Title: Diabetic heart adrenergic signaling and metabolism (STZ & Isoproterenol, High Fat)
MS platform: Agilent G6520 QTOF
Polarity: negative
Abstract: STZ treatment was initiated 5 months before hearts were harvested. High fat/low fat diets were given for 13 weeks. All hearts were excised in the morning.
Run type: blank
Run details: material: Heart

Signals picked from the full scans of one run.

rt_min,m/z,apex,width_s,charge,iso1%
0.77,247.046,1.5e3,56,-,-
1.54,211.079,1.9e3,22,-,-
1.54,621.321,1.6e3,5,-,-
1.54,136.892,1.6e3,37,-,-
1.55,585.338,1.6e3,5,1,36
1.64,180.928,1.4e3,15,-,-
1.65,122.968,5.5e3,16,-,-
1.65,233.045,1.6e3,10,-,-
1.67,345.091,4.5e3,9,-,-
1.67,388.135,1.9e3,8,-,-
1.67,339.035,1.7e3,9,-,-
1.67,246.899,1.4e3,16,-,-
1.67,331.106,1.4e3,5,-,-
1.69,347.093,1.9e3,9,-,-
1.70,247.044,4.6e3,13,-,-
1.70,325.024,3.5e3,9,1,15
1.70,274.053,3.1e3,10,-,-
1.70,489.275,1.4e3,8,-,-
1.72,141.017,3.8e3,16,-,-
1.72,249.039,2.1e3,11,-,-
1.72,116.966,2.1e3,23,-,-
1.72,487.276,1.8e3,9,-,-
1.74,188.940,3.8e3,14,-,-
1.77,232.925,3.8e3,15,-,-
1.77,433.292,1.7e3,10,-,-
1.85,469.213,2.1e3,10,-,-
1.85,527.257,1.8e3,11,-,-
1.87,503.236,2.4e3,7,-,-
1.87,197.808,2.1e3,13,-,-
1.87,515.240,1.9e3,5,-,-
1.87,443.183,1.7e3,8,-,-
1.87,615.301,1.6e3,9,-,-
1.87,641.320,1.6e3,15,-,-
1.87,195.811,1.6e3,14,-,-
1.87,603.285,1.4e3,14,-,-
1.87,453.213,1.4e3,7,-,-
1.89,485.221,2.9e3,26,-,-
1.89,545.260,2.2e3,10,-,-
1.89,601.288,2.2e3,18,-,-
1.89,487.246,2.1e3,12,-,-
1.89,529.254,2.0e3,21,-,-
1.89,557.255,1.9e3,13,-,-
1.89,499.225,1.7e3,9,-,-
1.89,597.293,1.5e3,15,-,-
1.89,657.324,1.4e3,15,-,-
1.90,483.223,2.0e3,12,-,-
1.90,513.244,1.9e3,32,-,-
1.90,457.200,1.6e3,10,-,-
1.90,617.296,1.5e3,10,-,-
1.90,575.263,1.4e3,12,-,-
1.92,59.015,2.3e4,18,-,-
1.92,599.268,2.7e3,5,-,-
1.92,723.346,2.2e3,19,1,42
1.92,497.236,2.1e3,11,-,-
1.92,583.292,1.9e3,6,-,-
1.92,561.260,1.7e3,14,-,-
1.92,453.222,1.7e3,6,-,-
1.92,569.280,1.6e3,12,-,-
1.92,477.253,1.6e3,13,-,-
1.92,398.327,1.5e3,17,-,-
1.92,627.310,1.4e3,29,-,-
1.94,417.322,5.0e4,17,1,26
1.94,242.176,3.3e4,14,1,15
1.94,157.124,2.3e4,13,1,12
1.94,621.319,4.5e3,24,1,43
1.94,368.318,2.8e3,6,-,-
1.94,541.259,2.5e3,22,-,-
1.94,525.258,1.9e3,13,-,-
1.94,493.257,1.6e3,23,-,-
1.94,577.273,1.6e3,20,-,-
1.94,565.301,1.5e3,12,-,-
1.94,425.183,1.5e3,10,-,-
1.95,389.291,1.5e4,17,1,27
1.95,586.345,4.0e3,16,-,-
1.95,539.263,2.0e3,24,-,-
1.95,473.230,1.7e3,12,-,-
1.95,555.277,1.5e3,6,-,-
1.95,617.304,1.5e3,11,-,-
1.95,479.232,1.4e3,7,-,-
1.97,255.233,5.9e4,16,1,18
1.97,996.011,3.0e4,16,1,24
1.97,308.296,2.5e4,13,1,26
1.97,727.994,5.9e3,16,1,16
1.97,226.181,2.3e3,16,-,-
1.97,481.239,1.6e3,10,-,-
1.97,463.239,1.6e3,17,-,-
1.97,515.252,1.5e3,10,-,-
1.97,567.289,1.4e3,14,-,-
1.97,214.145,1.4e3,16,-,-
1.99,283.265,1.8e5,16,1,19
1.99,350.307,8.6e3,15,1,28
1.99,352.322,4.6e3,15,1,27
1.99,581.959,3.2e3,17,-,-
1.99,467.232,1.9e3,16,-,-
1.99,495.240,1.7e3,17,-,-
1.99,475.263,1.5e3,13,-,-
1.99,345.161,1.5e3,10,-,-
1.99,139.076,1.4e3,17,-,-
2.00,585.341,1.1e4,16,-,-
2.00,334.312,8.2e3,13,1,25
2.00,428.341,3.5e3,13,1,36
2.00,310.307,2.4e3,6,-,-
2.00,435.209,2.2e3,11,-,-
2.00,331.267,2.2e3,18,-,-
2.00,271.120,2.1e3,10,-,-
2.00,364.286,2.1e3,12,-,-
2.00,421.214,2.0e3,16,-,-
2.00,436.278,1.9e3,19,-,-
2.00,269.141,1.8e3,12,-,-
2.00,461.243,1.6e3,9,-,-
2.00,273.134,1.6e3,13,-,-
2.00,346.281,1.5e3,8,-,-
2.00,331.168,1.4e3,13,-,-
2.00,403.204,1.4e3,15,-,-
2.02,113.061,4.8e3,16,-,-
2.02,373.185,2.7e3,11,-,-
2.02,407.203,2.5e3,8,-,-
2.02,299.145,2.5e3,10,-,-
2.02,433.257,2.3e3,10,-,-
2.02,471.226,2.1e3,14,-,-
2.02,451.239,1.9e3,15,-,-
2.02,225.103,1.9e3,7,-,-
2.02,525.269,1.8e3,9,-,-
2.02,367.223,1.8e3,8,-,-
2.02,345.283,1.8e3,18,-,-
2.02,453.216,1.7e3,22,-,-
2.02,423.212,1.6e3,9,-,-
2.02,523.275,1.6e3,8,-,-
2.02,415.214,1.6e3,9,-,-
2.02,95.051,1.6e3,15,-,-
2.04,366.338,4.7e4,12,1,27
2.04,447.066,7.2e3,10,-,-
2.04,645.130,6.6e3,17,1,58
2.04,348.326,3.7e3,11,1,31
2.04,358.015,3.0e3,11,-,-
2.04,211.087,3.0e3,14,-,-
2.04,347.173,2.9e3,15,-,-
2.04,317.162,2.4e3,15,-,-
2.04,527.256,2.4e3,23,-,-
2.04,449.062,2.4e3,10,1,41
2.04,329.287,2.2e3,12,-,-
2.04,449.243,2.1e3,16,-,-
2.04,357.184,2.1e3,13,-,-
2.04,649.124,2.1e3,17,-,-
2.04,552.345,1.9e3,7,-,-
2.04,506.052,1.8e3,11,-,-
2.04,87.009,1.8e3,14,-,-
2.04,489.247,1.7e3,18,-,-
2.04,557.267,1.7e3,13,-,-
2.04,495.095,1.5e3,10,-,-
2.04,301.161,1.5e3,16,-,-
2.04,412.343,1.5e3,12,-,-
2.04,401.207,1.4e3,7,-,-
2.05,297.048,8.5e4,11,1,27
2.05,313.079,5.9e4,10,1,31
2.05,299.040,2.2e4,11,-,-
2.05,91.023,1.6e4,10,-,-
2.05,373.053,1.3e4,12,1,37
2.05,405.161,9.5e3,10,1,32
2.05,359.063,7.0e3,12,1,38
2.05,300.039,5.4e3,11,-,-
2.05,282.996,4.2e3,10,-,-
2.05,571.112,4.2e3,15,1,48
2.05,155.071,3.5e3,17,-,-
2.05,163.063,3.2e3,15,-,-
2.05,310.311,3.1e3,8,-,-
2.05,505.052,2.9e3,13,-,-
2.05,599.259,2.8e3,16,-,-
2.05,341.076,2.4e3,10,-,-
2.05,507.044,2.3e3,10,1,40
2.05,459.218,2.3e3,12,-,-
2.05,391.200,2.2e3,22,-,-
2.05,333.160,2.2e3,19,-,-
2.05,406.298,2.1e3,10,-,-
2.05,499.236,1.8e3,11,-,-
2.05,267.056,1.8e3,10,-,-
2.05,499.088,1.8e3,14,-,-
2.05,286.045,1.6e3,13,-,-
2.05,434.060,1.4e3,6,-,-
2.05,422.291,1.4e3,5,-,-
2.07,357.016,8.2e3,11,-,-
2.07,285.044,4.9e3,15,-,-
2.07,375.043,3.8e3,10,-,-
2.07,123.013,3.4e3,14,-,-
2.07,497.089,3.0e3,15,-,-
2.07,93.034,2.5e3,13,-,-
2.07,435.067,2.0e3,11,-,-
2.07,237.081,1.9e3,10,-,-
2.07,243.123,1.6e3,9,-,-
2.07,105.038,1.5e3,9,-,-
2.07,423.073,1.4e3,18,-,-
2.08,223.029,1.2e5,10,1,21
2.08,371.067,2.1e4,11,1,36
2.08,431.034,7.4e3,10,1,43
2.08,285.095,3.5e3,6,1,30
2.08,226.023,3.1e3,10,-,-
2.08,448.066,3.0e3,10,-,-
2.08,301.034,2.7e3,7,-,-
2.08,281.017,1.7e3,10,-,-
2.08,495.236,1.5e3,12,-,-
2.08,465.209,1.4e3,6,-,-
2.10,336.328,6.8e5,10,1,23
2.10,165.041,1.0e5,9,1,15
2.10,239.060,9.3e4,9,1,22
2.10,426.359,6.2e4,7,1,29
2.10,149.010,3.1e4,9,1,15
2.10,641.572,4.9e3,17,-,-
2.10,401.326,4.7e3,13,-,-
2.10,242.059,2.2e3,9,-,-
2.10,473.383,1.7e3,10,-,-
2.12,701.584,3.7e3,9,1,64
2.12,311.300,2.7e3,6,-,-
2.12,258.921,2.6e3,6,-,-
2.12,253.216,1.7e3,14,-,-
2.12,871.689,1.7e3,20,1,58
2.12,268.801,1.6e3,5,-,-
2.13,372.304,5.3e3,12,1,40
2.13,108.997,2.9e3,23,-,-
2.13,907.615,2.8e3,6,-,-
2.13,527.251,2.7e3,8,-,-
2.13,726.569,2.6e3,14,-,-
2.13,483.213,2.5e3,14,-,-
2.13,455.202,2.1e3,38,-,-
2.13,511.248,2.1e3,8,-,-
2.13,583.290,1.7e3,11,-,-
2.13,615.291,1.6e3,13,-,-
2.13,619.300,1.6e3,29,-,-
2.13,388.297,1.5e3,9,-,-
2.13,593.276,1.4e3,7,-,-
2.15,402.315,2.4e5,8,1,25
2.15,393.278,1.3e5,8,1,24
2.15,719.149,2.0e4,15,1,66
2.15,847.647,1.7e4,8,1,56
2.15,821.631,9.2e3,9,-,-
2.15,365.247,8.7e3,8,-,-
2.15,822.620,5.6e3,9,-,-
2.15,823.627,5.4e3,8,1,46
2.15,406.306,4.9e3,6,-,-
2.15,601.466,3.8e3,6,-,-
2.15,603.471,3.6e3,6,-,-
2.15,429.190,3.5e3,30,-,-
2.15,427.179,3.4e3,24,-,-
2.15,436.283,3.2e3,15,-,-
2.15,371.145,3.1e3,14,-,-
2.15,420.289,3.0e3,20,-,-
2.15,471.213,2.8e3,16,-,-
2.15,469.218,2.6e3,28,-,-
2.15,501.223,2.5e3,7,-,-
2.15,559.260,2.5e3,38,-,-
2.15,599.528,2.5e3,5,1,54
2.15,905.611,2.4e3,5,-,-
2.15,499.226,2.4e3,16,-,-
2.15,509.360,2.2e3,6,-,-
2.15,425.175,2.2e3,13,-,-
2.15,1017.223,2.2e3,10,1,71
2.15,541.251,2.1e3,8,-,-
2.15,864.659,2.1e3,12,1,52
2.15,557.254,2.1e3,6,-,-
2.15,561.266,2.0e3,32,-,-
2.15,447.194,1.9e3,11,-,-
2.15,601.279,1.9e3,7,-,-
2.15,820.568,1.9e3,8,-,-
2.15,781.118,1.6e3,10,-,-
2.15,869.164,1.4e3,13,-,-
2.15,835.636,1.4e3,15,-,-
2.17,793.169,6.9e4,7,1,75
2.17,421.308,7.0e3,9,-,-
2.17,409.272,4.7e3,11,-,-
2.17,374.294,3.2e3,12,-,-
2.17,369.138,2.6e3,6,-,-
2.17,752.571,2.5e3,16,-,-
2.17,862.654,2.4e3,16,-,-
2.17,457.192,2.4e3,17,-,-
2.17,861.651,2.2e3,16,-,-
2.17,853.134,2.1e3,7,1,74
2.17,1015.223,1.8e3,10,1,93
2.17,357.142,1.8e3,12,-,-
2.17,943.202,1.7e3,7,1,70
2.17,381.143,1.7e3,10,-,-
2.17,830.622,1.6e3,9,1,71
2.17,387.162,1.4e3,9,-,-
2.18,437.303,1.6e4,14,1,31
2.18,281.248,1.3e4,16,1,24
2.18,642.563,8.3e3,13,1,51
2.18,587.318,5.3e3,12,1,49
2.18,422.305,3.3e3,12,-,-
2.18,485.214,3.2e3,11,-,-
2.18,696.600,2.7e3,14,-,-
2.18,545.248,2.3e3,16,-,-
2.18,674.578,2.2e3,13,-,-
2.18,543.252,2.2e3,11,-,-
2.18,645.552,1.7e3,13,-,-
2.20,629.487,3.0e4,10,1,41
2.20,1091.240,7.4e3,11,1,78
2.20,681.536,6.8e3,15,-,-
2.20,1089.242,5.4e3,10,1,103
2.20,1165.259,4.2e3,13,1,83
2.20,503.224,3.3e3,16,1,25
2.20,423.306,3.0e3,7,-,-
2.20,1163.260,2.9e3,13,1,111
2.20,737.546,1.9e3,13,1,53
2.20,860.640,1.7e3,13,-,-
2.22,677.548,4.9e4,15,1,52
2.22,627.477,2.7e4,10,1,43
2.22,755.543,3.4e3,14,1,52
2.22,698.596,3.1e3,15,1,56
2.22,672.578,2.7e3,15,-,-
2.23,279.233,5.6e3,13,1,20
2.23,684.600,4.3e3,15,1,47
2.23,751.569,3.7e3,15,-,-
2.23,471.207,2.2e3,11,-,-
2.23,383.145,2.1e3,7,-,-
2.23,710.620,1.7e3,14,-,-
2.23,797.547,1.4e3,10,-,-
2.25,682.568,3.2e3,12,-,-
2.25,669.579,2.7e3,15,-,-
2.27,653.491,5.2e4,9,1,44
2.27,657.508,1.5e4,12,1,37
2.27,635.218,4.3e3,11,1,52
2.27,753.556,4.1e3,17,1,58
2.27,431.180,3.3e3,15,-,-
2.27,430.346,2.6e3,9,-,-
2.27,1112.986,2.4e3,18,-,-
2.27,1159.993,2.1e3,18,-,-
2.27,385.144,1.7e3,10,-,-
2.27,432.339,1.5e3,8,-,-
2.27,613.901,1.4e3,14,-,-
2.28,655.501,4.7e4,11,1,40
2.28,959.974,5.0e3,16,-,-
2.28,670.582,4.5e3,15,1,46
2.28,991.952,2.9e3,15,-,-
2.28,1122.020,1.6e3,22,-,-
2.30,955.974,5.5e5,15,1,20
2.30,982.992,2.1e4,16,1,22
2.30,709.943,6.4e3,16,1,16
2.30,668.577,5.7e3,15,-,-
2.30,827.575,1.4e3,13,-,-
2.32,134.895,1.1e4,22,1,13
2.32,841.967,4.0e3,17,-,-
2.33,441.134,3.3e4,12,1,33
2.33,119.036,1.6e4,63,1,9
2.33,321.076,3.3e3,8,1,25
2.33,461.205,1.8e3,15,-,-
2.33,844.640,1.6e3,11,-,-
2.33,387.152,1.6e3,10,-,-
2.33,291.182,1.6e3,15,-,-
2.33,1010.002,1.4e3,20,-,-
2.35,116.929,1.0e4,13,-,-
2.35,445.181,4.4e3,16,-,-
2.35,519.225,3.9e3,17,1,30
2.35,489.216,2.6e3,15,-,-
2.35,447.199,2.3e3,5,-,-
2.35,561.257,2.2e3,13,-,-
2.35,619.288,2.2e3,15,-,-
2.35,501.101,2.2e3,6,-,-
2.35,515.200,2.0e3,9,-,-
2.35,563.253,1.9e3,8,-,-
2.35,603.287,1.8e3,27,-,-
2.35,737.343,1.7e3,19,-,-
2.35,465.225,1.5e3,9,-,-
2.35,846.637,1.5e3,8,-,-
2.35,621.292,1.4e3,7,-,-
2.35,117.929,1.4e3,11,-,-
2.37,367.244,1.8e4,4,1,23
2.37,519.113,6.4e3,4,1,41
2.37,505.216,4.3e3,5,-,-
2.37,517.216,3.9e3,13,1,18
2.37,579.254,3.7e3,4,-,-
2.37,593.260,3.7e3,4,-,-
2.37,577.262,3.2e3,20,-,-
2.37,575.258,2.9e3,16,-,-
2.37,667.300,2.6e3,5,1,39
2.37,649.289,2.5e3,6,-,-
2.37,651.300,2.4e3,4,-,-
2.37,459.191,2.4e3,9,-,-
2.37,665.293,2.3e3,4,-,-
2.37,617.293,2.3e3,14,-,-
2.37,521.234,2.1e3,14,-,-
2.37,595.273,2.0e3,8,-,-
2.37,539.262,2.0e3,5,-,-
2.37,535.235,2.0e3,7,-,-
2.37,723.334,2.0e3,4,-,-
2.37,709.329,2.0e3,6,1,54
2.37,537.241,1.9e3,6,-,-
2.37,633.297,1.9e3,17,-,-
2.37,691.336,1.9e3,11,-,-
2.37,741.337,1.9e3,7,-,-
2.37,573.262,1.8e3,36,-,-
2.37,647.295,1.8e3,16,-,-
2.37,739.338,1.7e3,19,-,-
2.37,707.332,1.7e3,7,-,-
2.37,631.293,1.7e3,13,-,-
2.37,749.379,1.7e3,7,-,-
2.37,669.311,1.6e3,5,-,-
2.37,743.355,1.6e3,4,-,-
2.37,695.321,1.6e3,4,-,-
2.37,551.256,1.6e3,5,-,-
2.37,629.307,1.5e3,5,-,-
2.37,799.373,1.5e3,4,-,-
2.37,555.261,1.5e3,7,-,-
